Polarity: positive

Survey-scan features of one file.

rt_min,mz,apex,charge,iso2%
17.01,537.512,8.7e1,-,-
17.01,635.627,5.8e1,-,-
17.01,658.637,5.7e1,1,-
17.01,645.496,4.2e1,-,-
17.02,704.228,1.1e2,-,-
17.02,703.228,1.0e2,-,-
17.02,613.507,9.5e1,-,-
17.02,467.428,9.3e1,-,-
17.02,469.440,6.6e1,-,-
17.03,568.585,1.1e2,-,-
17.03,569.468,9.3e1,-,-
17.03,250.180,7.8e1,-,-
17.03,554.453,7.7e1,-,-
17.03,657.542,7.6e1,-,-
17.03,567.567,7.5e1,-,-
17.03,688.541,6.8e1,-,-
17.03,663.655,5.8e1,-,-
17.03,719.548,4.1e1,-,-
17.04,534.493,1.2e2,-,-
17.04,698.638,1.2e2,-,-
17.04,467.420,1.0e2,-,-
17.04,630.603,1.0e2,-,-
17.04,674.662,8.1e1,-,-
17.04,211.171,8.0e1,-,-
17.04,772.618,6.3e1,-,-
17.04,603.568,6.3e1,-,-
17.04,175.150,6.1e1,-,-
17.04,303.307,5.8e1,-,-
17.04,729.591,5.2e1,-,-
17.04,427.394,4.6e1,-,-
17.04,635.641,4.4e1,-,-
17.05,266.174,9.6e1,-,-
17.05,360.330,8.3e1,-,-
17.05,597.495,7.9e1,-,-
17.05,409.352,5.7e1,-,-
17.05,663.464,5.7e1,-,-
17.05,760.586,5.3e1,-,-
17.05,374.308,4.7e1,-,-
17.05,525.538,4.2e1,-,-
17.05,718.728,3.8e1,-,-
17.06,447.360,1.3e2,-,-
17.06,697.647,1.3e2,-,-
17.06,352.323,1.1e2,-,-
17.06,636.639,1.1e2,-,-
17.06,336.326,1.1e2,-,-
17.06,501.411,1.1e2,-,-
17.06,509.475,9.7e1,-,-
17.06,746.577,9.1e1,1,-
17.06,582.498,8.3e1,-,-
17.06,704.551,6.0e1,-,-
17.06,367.326,5.9e1,-,-
17.06,742.615,5.5e1,-,-
17.06,751.525,5.3e1,-,-
17.06,341.377,5.1e1,-,-
17.06,758.603,4.8e1,-,-
17.06,666.561,4.8e1,-,-
17.07,226.182,1.3e2,-,-
17.07,632.615,1.2e2,-,-
17.07,366.331,1.2e2,-,-
17.07,588.553,1.1e2,-,-
17.07,453.415,1.1e2,-,-
17.07,619.583,1.1e2,-,-
17.07,541.449,1.0e2,-,-
17.07,495.456,1.0e2,-,-
17.07,423.359,9.6e1,-,-
17.07,431.341,8.3e1,-,-
17.07,425.381,8.1e1,-,-
17.07,433.352,7.3e1,-,-
17.07,193.159,7.1e1,-,-
17.07,790.603,6.8e1,-,-
17.07,690.693,6.6e1,-,-
17.07,715.577,5.0e1,-,-
17.07,723.642,4.2e1,-,-
17.07,505.442,1.3e2,-,-
17.07,517.436,1.3e2,-,-
17.07,477.415,1.3e2,-,-
17.07,543.450,1.3e2,-,-
17.07,602.562,1.2e2,-,-
17.07,461.385,1.2e2,-,-
17.07,546.494,1.2e2,-,-
17.07,506.462,1.1e2,-,-
17.07,476.409,1.1e2,-,-
17.07,491.434,1.1e2,-,-
17.07,515.424,1.1e2,-,-
17.07,584.495,1.1e2,-,-
17.07,475.399,1.0e2,-,-
17.07,481.444,1.0e2,-,-
17.07,437.386,1.0e2,-,-
17.07,555.456,9.3e1,-,-
17.07,626.557,9.1e1,-,-
17.07,526.537,9.0e1,-,-
17.07,502.429,8.6e1,-,-
17.07,621.606,8.4e1,-,-
17.07,660.516,7.9e1,-,-
17.07,658.641,7.8e1,-,-
17.07,652.680,7.7e1,-,-
17.07,623.636,7.5e1,-,-
17.07,497.482,6.2e1,-,-
17.07,619.440,6.1e1,-,-
17.07,653.552,5.8e1,-,-
17.07,368.317,4.8e1,-,-
17.07,665.677,4.4e1,-,-
17.07,793.550,4.0e1,-,-
17.08,519.461,1.3e2,-,-
17.08,521.481,1.2e2,-,-
17.08,520.479,1.2e2,-,-
17.08,493.440,1.2e2,-,-
17.08,510.497,1.1e2,-,-
17.08,585.477,1.1e2,-,-
17.08,532.483,1.1e2,-,-
17.08,480.437,1.1e2,-,-
17.08,616.583,1.0e2,-,-
17.08,559.469,1.0e2,-,-
17.08,492.446,1.0e2,-,-
17.08,558.494,1.0e2,-,-
17.08,638.663,9.8e1,-,-
17.08,644.613,9.5e1,-,-
17.08,661.514,7.6e1,-,-
17.08,688.669,7.5e1,-,-
17.08,457.358,7.3e1,-,-
17.08,689.533,7.2e1,-,-
17.08,403.306,6.9e1,-,-
17.08,713.628,5.5e1,-,-
17.08,660.502,5.5e1,-,-
17.08,718.716,4.1e1,-,-
17.09,527.436,1.3e2,-,-
17.09,465.411,1.2e2,-,-
17.09,657.564,1.2e2,-,-
17.09,335.283,1.1e2,-,-
17.09,643.548,1.0e2,-,-
17.09,598.515,9.8e1,-,-
17.09,380.333,8.9e1,-,-
17.09,744.590,8.2e1,-,-
17.09,638.655,8.1e1,-,-
17.09,474.391,7.2e1,-,-
17.09,448.378,7.1e1,-,-
17.09,667.562,6.9e1,-,-
17.09,421.358,6.4e1,-,-
17.09,647.635,6.1e1,-,-
17.09,788.614,5.7e1,-,-
17.09,481.350,5.5e1,-,-
17.09,597.615,5.0e1,-,-
17.10,616.479,1.3e2,-,-
17.10,379.313,1.3e2,-,-
17.10,459.360,1.2e2,-,-
17.10,499.403,1.1e2,-,-
17.10,575.526,8.5e1,-,-
17.10,627.519,8.5e1,-,-
17.10,512.520,8.5e1,-,-
17.10,524.432,6.5e1,-,-
17.10,637.643,6.3e1,-,-
17.10,728.600,5.7e1,-,-
17.10,569.587,5.4e1,-,-
17.10,652.544,5.1e1,-,-
17.10,251.186,4.2e1,-,-
17.10,182.191,4.2e1,-,-
17.11,596.602,1.3e2,-,-
17.11,439.394,9.8e1,-,-
17.11,435.369,7.6e1,-,-
17.11,609.620,7.5e1,-,-
17.11,291.257,5.8e1,-,-
17.12,540.454,9.9e1,-,-
17.12,408.361,8.3e1,-,-
17.12,579.571,8.1e1,-,-
17.12,436.389,7.9e1,-,-
17.12,605.580,7.7e1,-,-
17.12,392.302,7.5e1,-,-
17.12,664.685,7.3e1,-,-
17.12,413.285,6.8e1,-,-
17.12,704.703,6.4e1,-,-
17.12,711.607,6.0e1,-,-
17.12,611.634,5.5e1,-,-
17.12,691.702,4.7e1,-,-
17.12,560.515,1.3e2,-,-
17.12,506.455,1.2e2,-,-
17.12,464.402,9.2e1,-,-
17.12,629.545,8.9e1,-,-
17.12,653.540,7.8e1,-,-
17.12,669.557,7.5e1,-,-
17.12,663.487,6.9e1,-,-
17.12,102.092,6.8e1,-,-
17.12,434.369,4.9e1,-,-
17.12,556.578,4.6e1,-,-
17.13,379.308,1.2e2,-,-
17.13,662.657,1.1e2,-,-
17.13,273.170,1.0e2,-,-
17.13,568.478,1.0e2,-,-
17.13,746.570,9.4e1,-,-
17.13,394.345,7.8e1,-,-
17.13,749.545,4.8e1,-,-
17.13,461.288,4.2e1,-,-
17.13,427.302,3.8e1,-,-
17.14,461.381,1.2e2,-,-
17.14,449.383,1.2e2,-,-
17.14,558.487,1.1e2,-,-
17.14,380.326,1.0e2,-,-
17.14,676.673,8.4e1,-,-
17.14,490.426,8.3e1,-,-
17.14,422.371,7.9e1,-,-
17.14,583.485,7.7e1,-,-
17.14,382.331,4.6e1,-,-
17.14,742.605,4.5e1,-,-
17.14,625.648,4.2e1,-,-
17.14,681.536,4.1e1,-,-
17.15,636.646,1.3e2,-,-
17.15,451.399,1.2e2,-,-
17.15,480.437,1.1e2,-,-
17.15,616.580,1.1e2,-,-
17.15,712.634,9.3e1,-,-
17.15,541.451,8.9e1,-,-
17.15,641.544,8.4e1,-,-
17.15,383.332,6.5e1,-,-
17.15,553.558,6.0e1,-,-
17.15,705.531,5.9e1,-,-
17.16,568.583,1.2e2,-,-
17.16,467.417,9.6e1,-,-
17.16,516.439,8.4e1,-,-
17.16,397.337,6.9e1,-,-
17.17,596.617,1.3e2,-,-
17.17,495.445,1.2e2,-,-
17.17,503.425,1.2e2,-,-
17.17,513.423,1.1e2,-,-
17.17,415.304,1.1e2,-,-
17.17,700.575,1.0e2,-,-
17.17,447.365,1.0e2,-,-
17.17,523.489,9.8e1,-,-
17.17,660.646,9.7e1,-,-
17.17,405.321,8.9e1,-,-
17.17,635.629,8.7e1,-,-
17.17,551.539,8.0e1,-,-
17.17,395.341,7.9e1,-,-
17.17,462.397,7.5e1,-,-
17.17,381.325,7.4e1,-,-
17.17,655.556,7.4e1,-,-
17.17,470.461,6.7e1,-,-
17.17,497.394,6.1e1,-,-
17.18,554.564,1.3e2,-,-
17.18,557.461,1.3e2,-,-
17.18,532.477,1.1e2,-,-
17.18,530.445,9.9e1,-,-
17.18,453.409,8.1e1,-,-
17.18,436.385,7.3e1,-,-
17.18,717.560,6.3e1,-,-
17.18,645.518,6.2e1,-,-
17.18,472.376,5.9e1,-,-
17.18,667.560,5.8e1,-,-
17.18,652.545,4.8e1,-,-
17.18,430.328,3.9e1,-,-
17.18,335.281,1.2e2,-,-
17.18,491.426,1.2e2,-,-
17.18,443.338,1.1e2,-,-
17.18,489.416,1.0e2,-,-
17.18,585.482,1.0e2,-,-
17.18,394.341,1.0e2,-,-
17.18,481.439,9.5e1,-,-
17.18,421.350,7.0e1,-,-
17.18,652.557,6.6e1,-,-
17.18,660.511,6.5e1,-,-
17.18,446.336,6.0e1,-,-
17.18,611.645,5.8e1,-,-
17.18,704.716,5.4e1,-,-
17.18,369.317,4.8e1,-,-
17.18,716.713,3.9e1,-,-
17.19,646.625,1.3e2,-,-
17.19,535.479,1.1e2,-,-
17.19,630.599,1.1e2,-,-
17.19,559.480,1.0e2,-,-
17.19,437.381,9.7e1,-,-
17.19,498.508,6.3e1,-,-
17.19,460.377,6.3e1,-,-
17.19,409.353,5.5e1,-,-
17.19,760.598,5.1e1,-,-
17.20,519.460,1.2e2,-,-
17.20,517.444,1.1e2,-,-
17.20,495.451,1.1e2,-,-
17.20,478.428,1.0e2,-,-
17.20,640.562,1.0e2,-,-
17.20,532.482,9.7e1,-,-
17.20,547.489,8.6e1,-,-
17.20,408.357,7.4e1,-,-
17.20,486.391,7.1e1,-,-
17.20,668.592,6.6e1,-,-
17.20,635.440,5.3e1,-,-
17.20,673.637,5.1e1,-,-
17.20,322.301,5.1e1,-,-
17.21,664.675,9.7e1,1,-
17.21,518.467,9.6e1,-,-
17.21,489.344,8.5e1,-,-
17.21,420.336,8.0e1,-,-
17.21,474.391,6.8e1,-,-
17.21,355.289,5.3e1,-,-
17.21,675.511,5.1e1,-,-
17.21,509.392,4.9e1,-,-
17.21,621.420,4.3e1,-,-
17.21,359.243,4.1e1,-,-
17.21,720.738,3.9e1,-,-
17.21,677.686,3.8e1,-,-
17.22,629.528,8.0e1,-,-
17.22,476.419,6.8e1,-,-
17.22,597.619,5.9e1,-,-
17.22,402.290,5.8e1,-,-
17.22,368.312,5.7e1,-,-
17.22,431.341,5.5e1,-,-
17.22,637.650,5.4e1,-,-
17.23,429.321,1.0e2,-,-
17.23,545.474,9.9e1,-,-
17.23,439.394,9.9e1,-,-
17.23,469.434,6.5e1,-,-
17.23,793.567,4.4e1,-,-
17.23,505.328,3.9e1,-,-
17.23,524.514,1.3e2,-,-
17.23,473.375,1.3e2,-,-
17.23,504.439,1.0e2,-,-
17.23,583.471,7.8e1,-,-
17.23,690.693,7.2e1,-,-
17.23,651.660,5.3e1,-,-
17.23,724.630,4.4e1,-,-
17.23,392.299,4.4e1,-,-
17.23,689.677,3.9e1,-,-
17.24,610.626,1.2e2,-,-
17.24,507.463,1.1e2,-,-
17.24,544.467,1.0e2,-,-
17.24,478.425,9.5e1,-,-
17.24,626.554,9.1e1,-,-
17.24,676.671,8.9e1,-,-
17.24,744.601,8.3e1,-,-
17.24,397.344,7.7e1,-,-
17.24,644.508,7.7e1,-,-
17.24,533.371,6.5e1,-,-
17.24,567.463,6.2e1,-,-
17.24,367.312,6.1e1,-,-
17.25,487.378,1.2e2,-,-
17.25,624.644,1.1e2,-,-
17.25,565.545,8.3e1,-,-
17.25,471.371,8.2e1,-,-
17.25,525.435,8.2e1,-,-
17.25,688.532,6.0e1,-,-
17.25,733.570,5.8e1,-,-
17.25,383.336,5.6e1,-,-
17.25,427.389,4.6e1,-,-
17.26,534.499,1.3e2,-,-
17.26,475.397,1.3e2,-,-
17.26,513.429,1.2e2,-,-
17.26,660.649,8.2e1,-,-
17.26,435.370,7.6e1,-,-
17.26,336.296,5.7e1,-,-
17.26,719.548,4.5e1,-,-
17.26,649.471,4.3e1,-,-
17.26,251.187,3.9e1,-,-
17.26,182.191,3.7e1,-,-
17.27,429.316,1.0e2,-,-
17.27,412.375,6.0e1,-,-
17.28,589.519,1.1e2,-,-
17.28,530.443,9.9e1,-,-
17.28,533.376,8.0e1,-,-
17.28,584.613,4.6e1,-,-
17.28,760.600,4.3e1,-,-
17.28,573.461,1.3e2,-,-
17.28,574.527,1.1e2,-,-
17.28,654.576,8.4e1,-,-
17.28,673.542,5.8e1,-,-
17.28,583.601,5.2e1,-,-
17.28,444.351,4.6e1,-,-
17.28,349.293,4.6e1,-,-
17.29,452.404,1.3e2,-,-
17.29,559.476,9.2e1,-,-
17.29,551.535,8.3e1,-,-
17.29,313.237,8.1e1,-,-
17.29,795.570,5.0e1,-,-
17.29,431.334,4.7e1,-,-
17.29,758.606,4.5e1,-,-
17.29,513.527,3.8e1,-,-
17.30,466.419,9.4e1,-,-
17.30,598.536,7.8e1,-,-
17.30,607.503,6.6e1,-,-
17.30,367.320,5.1e1,-,-
17.30,637.646,5.1e1,-,-
17.30,426.388,4.8e1,-,-
17.30,541.552,4.3e1,-,-
17.30,406.336,4.1e1,-,-
17.30,675.652,4.0e1,-,-
17.31,273.172,1.1e2,-,-
17.31,425.373,7.9e1,-,-
17.31,502.425,7.7e1,-,-
17.31,581.486,7.6e1,-,-
17.31,705.530,6.0e1,-,-
17.31,661.504,5.7e1,-,-
17.31,721.532,4.0e1,-,-
17.32,453.411,9.8e1,-,-
17.32,747.552,8.7e1,-,-
17.32,736.553,5.7e1,-,-
17.32,706.719,5.0e1,-,-
17.33,630.593,1.3e2,-,-
17.33,616.577,1.2e2,-,-
17.33,685.452,1.1e2,-,-
17.33,540.443,9.1e1,-,-
17.33,676.684,8.4e1,-,-
17.33,703.538,7.8e1,-,-
17.33,653.540,6.3e1,-,-
17.33,433.354,5.2e1,-,-
